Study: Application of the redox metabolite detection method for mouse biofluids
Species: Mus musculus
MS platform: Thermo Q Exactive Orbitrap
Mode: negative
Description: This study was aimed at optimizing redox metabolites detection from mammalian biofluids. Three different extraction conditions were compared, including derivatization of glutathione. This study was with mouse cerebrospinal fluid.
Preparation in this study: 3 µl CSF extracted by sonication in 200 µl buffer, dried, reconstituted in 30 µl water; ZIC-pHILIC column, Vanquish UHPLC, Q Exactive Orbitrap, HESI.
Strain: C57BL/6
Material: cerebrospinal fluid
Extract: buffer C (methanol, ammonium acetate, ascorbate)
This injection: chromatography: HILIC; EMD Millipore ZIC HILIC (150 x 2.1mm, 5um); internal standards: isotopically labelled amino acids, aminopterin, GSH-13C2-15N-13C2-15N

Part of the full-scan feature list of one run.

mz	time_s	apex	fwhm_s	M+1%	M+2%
721.071	475	7.2e4	14	-	-
335.064	475	6.4e4	11	-	-
357.025	475	4.1e4	9	-	-
280.939	475	3.9e4	20	-	-
529.036	475	2.9e4	13	-	-
374.113	475	2.7e4	18	-	-
344.031	475	2.7e4	9	-	-
289.018	475	2.6e4	9	-	-
338.898	475	2.6e4	5	-	-
223.077	475	2.3e4	8	-	-
234.158	475	2.1e4	5	-	-
357.057	476	5.0e4	13	-	-
309.053	476	7.6e4	4	-	-
266.002	476	7.2e4	13	-	-
135.024	476	6.8e4	6	-	-
209.990	476	5.8e4	27	-	-
361.058	476	4.9e4	6	-	-
122.025	476	4.6e4	48	-	-
244.949	476	4.3e4	6	-	-
354.069	476	4.0e4	12	-	-
175.013	476	4.0e4	14	-	-
464.957	476	3.2e4	13	-	-
236.958	476	2.8e4	5	-	-
350.078	476	2.2e4	16	-	-
379.052	476	2.1e4	4	-	-
373.063	478	9.8e4	19	-	-
290.057	478	7.3e4	9	-	-
380.053	478	6.2e4	10	-	-
446.991	478	1.2e5	14	-	-
152.996	478	1.1e5	16	-	-
166.044	478	1.1e5	7	-	-
353.037	478	9.6e4	18	-	-
359.049	478	8.6e4	15	-	-
307.072	478	3.9e4	4	-	-
83.762	478	3.9e4	10	-	-
231.032	478	3.7e4	7	-	-
581.060	478	3.6e4	6	-	-
134.895	478	3.5e4	9	-	-
342.022	478	3.4e4	6	-	-
381.032	478	3.3e4	6	-	-
232.925	478	3.0e4	6	-	-
275.022	478	2.9e4	9	-	-
307.020	478	2.7e4	6	-	-
277.057	478	2.6e4	3	-	-
274.949	478	2.1e4	7	-	-
133.014	479	1.2e5	50	-	-
335.027	479	1.0e5	7	-	-
351.075	479	1.0e5	12	-	-
395.045	479	1.0e5	24	-	-
84.009	479	8.7e4	134	-	-
262.062	479	6.6e4	9	-	-
551.027	479	3.6e4	15	-	-
543.040	479	3.4e4	6	-	-
245.007	479	3.3e4	4	-	-
264.062	479	3.0e4	7	-	-
370.064	479	2.7e4	15	-	-
365.085	479	2.1e4	6	-	-
501.043	479	2.0e4	4	-	-
563.050	481	7.4e4	21	-	-
105.008	481	1.7e5	18	-	-
353.054	481	1.6e5	18	16	-
201.052	481	1.6e5	16	-	-
211.002	481	1.5e5	10	-	-
229.000	481	8.2e4	4	-	-
329.073	481	6.0e4	10	-	-
329.062	481	5.5e4	15	-	-
418.996	481	5.3e4	9	-	-
254.221	481	5.3e4	4	-	-
507.059	481	4.9e4	12	-	-
351.045	481	4.8e4	4	-	-
222.766	481	4.7e4	4	-	-
168.025	481	4.5e4	17	-	-
247.027	481	4.4e4	4	-	-
371.011	481	3.6e4	4	-	-
513.059	481	3.0e4	12	-	-
693.077	481	2.8e4	4	-	-
288.957	481	2.6e4	4	-	-
189.004	482	2.1e5	30	-	-
222.981	482	1.7e5	21	-	-
299.063	482	1.7e5	7	-	-
336.063	482	1.4e5	11	-	-
224.941	482	1.2e5	18	-	-
103.008	482	9.1e4	9	-	-
278.942	482	7.4e4	6	-	-
351.055	482	7.3e4	15	-	-
144.002	482	6.2e4	21	-	-
234.159	482	2.5e4	4	-	-
591.045	482	2.4e4	6	-	-
269.213	482	2.3e4	4	-	-
351.004	482	2.3e4	4	-	-
381.001	482	2.2e4	4	-	-
239.202	482	2.2e4	4	-	-
364.042	484	2.1e5	10	29	-
365.054	484	6.4e4	10	-	-
315.034	484	2.2e5	27	-	-
383.047	484	1.9e5	16	18	-
380.065	484	1.4e5	3	-	-
271.067	484	1.3e5	9	-	-
173.093	484	7.4e4	9	-	-
86.000	484	6.5e4	4	-	-
135.039	484	6.4e4	7	-	-
395.969	484	5.8e4	4	-	-
379.004	484	5.1e4	16	-	-
96.922	484	4.7e4	16	-	-
391.002	484	3.3e4	4	-	-
409.043	484	3.1e4	3	-	-
248.054	484	2.9e4	4	-	-
239.004	485	2.1e5	15	-	-
343.053	485	2.1e5	12	13	-
145.019	485	1.9e5	6	-	-
308.067	485	1.8e5	8	-	-
313.024	485	1.4e5	10	-	-
316.036	485	8.4e4	6	-	-
136.863	485	8.0e4	51	-	-
161.027	485	7.9e4	9	-	-
118.015	485	6.4e4	21	-	-
144.966	485	4.9e4	6	-	-
118.999	485	4.6e4	19	-	-
185.155	485	4.5e4	7	-	-
378.038	485	4.5e4	11	-	-
325.042	485	4.2e4	6	-	-
319.048	485	3.9e4	4	-	-
258.946	485	3.3e4	19	-	-
260.944	485	3.0e4	7	-	-
245.007	485	3.0e4	6	-	-
305.213	485	2.7e4	4	-	-
262.153	485	2.4e4	3	-	-
379.051	485	2.4e4	4	-	-
323.060	485	2.4e4	4	-	-
248.978	485	2.4e4	3	-	-
248.046	485	2.3e4	9	-	-
94.925	487	2.3e5	22	-	-
116.983	487	7.7e4	22	-	-
350.054	487	7.5e4	12	-	-
305.032	487	6.2e4	10	-	-
144.111	487	6.1e4	6	-	-
238.008	487	6.0e4	12	-	-
92.022	487	6.0e4	50	-	-
171.066	487	5.9e4	6	-	-
227.071	487	3.5e4	4	-	-
269.015	487	2.9e4	4	-	-
349.057	487	2.3e4	7	-	-
290.041	488	2.7e4	13	-	-
192.989	488	2.4e5	19	-	-
157.037	488	1.8e5	15	-	-
229.997	488	1.4e5	21	24	-
317.033	488	1.2e5	12	-	-
194.986	488	1.2e5	15	-	-
293.049	488	1.1e5	10	-	-
127.004	488	9.3e4	29	-	-
244.023	488	9.3e4	21	-	-
249.025	488	7.4e4	21	-	-
246.057	488	7.2e4	11	-	-
330.021	488	7.2e4	10	-	-
72.993	488	6.7e4	19	-	-
352.070	488	5.7e4	15	-	-
224.083	488	4.6e4	6	-	-
390.037	488	3.3e4	10	-	-
436.961	488	3.2e4	4	-	-
345.069	488	2.3e4	3	-	-
305.051	488	2.1e4	4	-	-
197.987	490	1.8e5	63	-	-
160.842	490	1.7e5	30	-	-
228.009	490	1.0e5	28	-	-
189.022	490	7.4e4	9	-	-
198.983	490	6.3e4	9	-	-
287.039	490	6.0e4	15	-	-
323.080	490	5.9e4	18	-	-
249.043	490	5.8e4	3	-	-
245.043	490	5.8e4	6	-	-
311.062	490	5.7e4	7	-	-
390.049	490	5.1e4	4	-	-
100.012	490	4.9e4	50	-	-
333.045	490	4.1e4	12	-	-
333.063	490	3.6e4	4	-	-
306.986	490	3.5e4	4	-	-
304.037	490	3.3e4	4	-	-
257.982	490	3.2e4	11	-	-
259.046	490	3.0e4	6	-	-
266.152	490	3.0e4	6	-	-
344.031	490	3.0e4	6	-	-
252.944	490	2.5e4	9	-	-
381.068	490	2.5e4	3	-	-
309.174	490	2.4e4	4	-	-
334.992	491	2.7e4	9	-	-
323.043	491	2.2e5	11	9	-
196.985	491	1.8e5	54	-	-
162.839	491	1.4e5	28	-	-
319.031	491	1.3e5	29	-	-
315.057	491	1.3e5	12	-	-
288.041	491	1.1e5	9	-	-
391.033	491	9.9e4	10	-	-
331.029	491	8.3e4	15	-	-
371.047	491	6.3e4	17	-	-
150.887	491	6.1e4	13	-	-
322.047	491	6.1e4	12	-	-
164.836	491	5.7e4	12	-	-
214.013	491	5.4e4	12	-	-
246.020	491	4.2e4	11	-	-
135.945	491	3.2e4	20	-	-
361.058	491	3.2e4	4	-	-
250.948	491	2.9e4	8	-	-
325.095	491	2.6e4	11	-	-
280.237	491	2.4e4	15	-	-
329.014	491	2.4e4	3	-	-
294.135	491	2.2e4	4	-	-
265.164	491	2.1e4	6	-	-
401.058	493	5.3e4	6	-	-
134.865	493	1.8e5	50	-	-
294.994	493	4.7e4	3	-	-
268.801	493	4.3e4	4	-	-
316.982	493	4.2e4	4	-	-
333.028	493	3.6e4	7	-	-
130.889	493	3.4e4	7	-	-
260.944	493	3.0e4	4	-	-
248.055	493	2.5e4	6	-	-
345.028	494	8.9e4	12	-	-
302.052	494	3.5e4	6	-	-
195.811	494	2.5e5	33	-	-
199.805	494	1.7e5	31	-	-
303.034	494	7.8e4	8	-	-
405.029	494	7.3e4	37	-	-
133.087	494	5.7e4	47	-	-
156.968	494	5.3e4	23	-	-
152.884	494	5.3e4	13	-	-
200.020	494	5.0e4	41	-	-
305.015	494	4.8e4	11	-	-
74.962	494	4.4e4	15	-	-
166.041	494	3.7e4	30	-	-
378.049	494	3.4e4	5	-	-
409.044	494	2.8e4	10	-	-
344.998	494	2.3e4	5	-	-
326.966	494	2.1e4	5	-	-
270.798	494	2.1e4	5	-	-
269.212	494	2.0e4	8	-	-
388.987	496	2.0e4	9	-	-
145.024	496	2.2e5	8	-	-
145.004	496	1.7e5	9	-	-
145.029	496	1.6e5	8	-	-
158.994	496	9.7e4	16	-	-
351.038	496	7.4e4	18	-	-
204.970	496	7.1e4	14	-	-
102.056	496	5.7e4	39	-	-
145.050	496	5.3e4	8	-	-
379.033	496	5.3e4	8	-	-
176.818	496	4.6e4	8	-	-
178.815	496	3.9e4	9	-	-
136.040	496	3.9e4	41	-	-
248.979	496	3.8e4	18	-	-
227.072	496	3.8e4	6	-	-
222.765	496	3.7e4	3	-	-
160.025	496	3.7e4	35	-	-
298.047	496	3.6e4	11	-	-
344.056	496	2.2e4	3	-	-
297.244	496	2.1e4	11	-	-
360.992	496	2.1e4	3	-	-
202.973	497	2.0e5	14	-	-
359.024	497	6.0e4	15	-	-
145.035	497	5.3e4	6	-	-
144.992	497	4.1e4	6	-	-
185.118	497	4.0e4	38	-	-
312.010	497	3.7e4	6	-	-
277.145	497	3.1e4	8	-	-
260.932	497	2.6e4	6	-	-
155.072	497	2.6e4	15	-	-
93.019	497	2.5e4	8	-	-
221.182	497	2.2e4	8	-	-
283.257	497	2.1e4	5	-	-
372.993	499	2.5e4	8	-	-
222.992	499	9.1e4	18	-	-
125.900	499	4.3e4	6	-	-
116.960	499	3.5e4	35	-	-
198.954	499	3.1e4	26	-	-
269.879	499	2.8e4	8	-	-
307.031	499	2.7e4	8	-	-
124.040	499	2.5e4	26	-	-
358.016	499	2.4e4	11	-	-
211.134	499	2.1e4	15	-	-
246.026	499	2.1e4	6	-	-
297.023	500	6.4e4	15	-	-
169.087	500	4.5e4	39	-	-
179.989	500	4.1e4	39	-	-
150.002	500	3.6e4	30	-	-
352.053	500	3.0e4	23	-	-
111.020	500	2.9e4	18	-	-
96.985	500	2.7e4	17	-	-
210.939	500	2.6e4	17	-	-
223.134	500	2.4e4	6	-	-
131.071	500	2.3e4	17	-	-
253.093	500	2.2e4	8	-	-
370.977	500	2.1e4	5	-	-
270.960	500	2.1e4	12	-	-
126.020	500	2.0e4	11	-	-
313.018	502	5.9e4	11	-	-
250.145	502	4.1e4	47	-	-
198.986	502	3.6e4	14	-	-
112.999	502	3.2e4	17	-	-
123.056	502	2.8e4	27	-	-
251.017	502	2.1e4	24	-	-
151.040	503	1.3e5	154	-	-
80.965	503	1.2e5	51	-	-
96.977	503	1.0e5	12	-	-
116.080	503	3.7e4	35	-	-
241.145	503	2.7e4	20	-	-
162.013	503	2.7e4	15	-	-
201.113	503	2.6e4	17	-	-
123.009	503	2.5e4	14	-	-
305.213	503	2.3e4	20	-	-
341.013	503	2.2e4	9	-	-
239.202	503	2.1e4	20	-	-
141.056	503	2.0e4	6	-	-
100.986	505	1.8e5	36	-	-
145.022	505	1.6e5	6	-	-
134.046	505	6.3e4	20	-	-
175.044	505	4.8e4	21	-	-
156.943	505	3.4e4	21	-	-
235.121	505	3.4e4	9	-	-
234.158	505	3.0e4	8	-	-
281.028	505	2.8e4	35	-	-
127.040	505	2.6e4	15	-	-
121.041	505	2.5e4	21	-	-
459.327	505	2.5e4	29	-	-
152.989	505	2.0e4	15	-	-
239.140	506	3.1e4	27	-	-
230.067	506	2.6e4	6	-	-
123.902	507	1.7e5	45	-	-
334.047	507	1.2e5	3	-	-
380.064	507	9.7e4	5	-	-
395.969	507	6.9e4	12	-	-
169.992	507	6.8e4	30	-	-
270.946	507	6.6e4	12	-	-
362.054	507	5.7e4	5	-	-
185.013	507	5.7e4	14	-	-
272.944	507	5.6e4	12	-	-
224.941	507	4.1e4	3	-	-
381.049	507	3.9e4	6	-	-
396.961	507	3.7e4	4	-	-
122.968	507	3.5e4	18	-	-
92.025	507	3.2e4	8	-	-
100.004	507	3.0e4	30	-	-
93.019	507	2.9e4	9	-	-
257.981	507	2.7e4	3	-	-
137.035	507	2.4e4	6	-	-
332.062	507	2.3e4	5	-	-
306.053	507	2.3e4	9	-	-
302.052	507	2.3e4	8	-	-
304.068	507	2.3e4	5	-	-
164.836	507	2.2e4	6	-	-
278.057	507	2.2e4	6	-	-
249.171	507	2.0e4	8	-	-
127.015	507	2.0e4	11	-	-
114.020	508	5.8e4	42	-	-
125.900	508	5.7e4	11	-	-
187.061	508	3.0e4	36	-	-
294.180	508	2.9e4	9	-	-
228.932	508	2.4e4	5	-	-
130.087	508	2.4e4	15	-	-
166.023	508	2.4e4	24	-	-
259.046	508	2.3e4	9	-	-
305.052	510	9.7e4	16	-	-
137.967	510	6.0e4	14	-	-
122.025	510	4.7e4	42	-	-
140.978	510	2.9e4	18	-	-
231.051	510	2.7e4	14	-	-
199.134	510	2.3e4	15	-	-
290.088	511	5.9e4	10	-	-
423.040	511	3.5e4	20	-	-
113.061	511	3.3e4	36	-	-
119.050	511	3.1e4	32	-	-
356.056	511	3.0e4	11	-	-
387.019	511	2.8e4	19	-	-
142.015	511	2.7e4	21	-	-
223.798	511	2.3e4	8	-	-
133.066	511	2.0e4	9	-	-
132.868	513	2.0e5	18	-	-
152.981	513	1.0e5	29	-	-
232.925	513	3.1e4	16	-	-
242.221	513	2.9e4	11	-	-
313.004	513	2.7e4	5	-	-
227.008	513	2.3e4	3	-	-
295.005	513	2.1e4	17	-	-
229.997	514	1.1e5	24	-	-
275.054	514	5.6e4	14	-	-
229.000	514	5.3e4	20	-	-
245.007	514	5.2e4	15	-	-
236.005	514	3.8e4	21	-	-
145.123	514	3.2e4	29	-	-
109.041	514	3.2e4	33	-	-
178.096	514	2.7e4	18	-	-
159.103	514	2.6e4	11	-	-
353.037	514	2.6e4	18	-	-
123.009	514	2.5e4	8	-	-
191.029	514	2.3e4	6	-	-
166.015	514	2.0e4	12	-	-
154.947	516	4.2e4	32	-	-
223.997	516	4.1e4	6	-	-
188.939	516	2.7e4	20	-	-
93.019	516	2.5e4	11	-	-
225.186	516	2.3e4	15	-	-
149.097	516	2.3e4	11	-	-
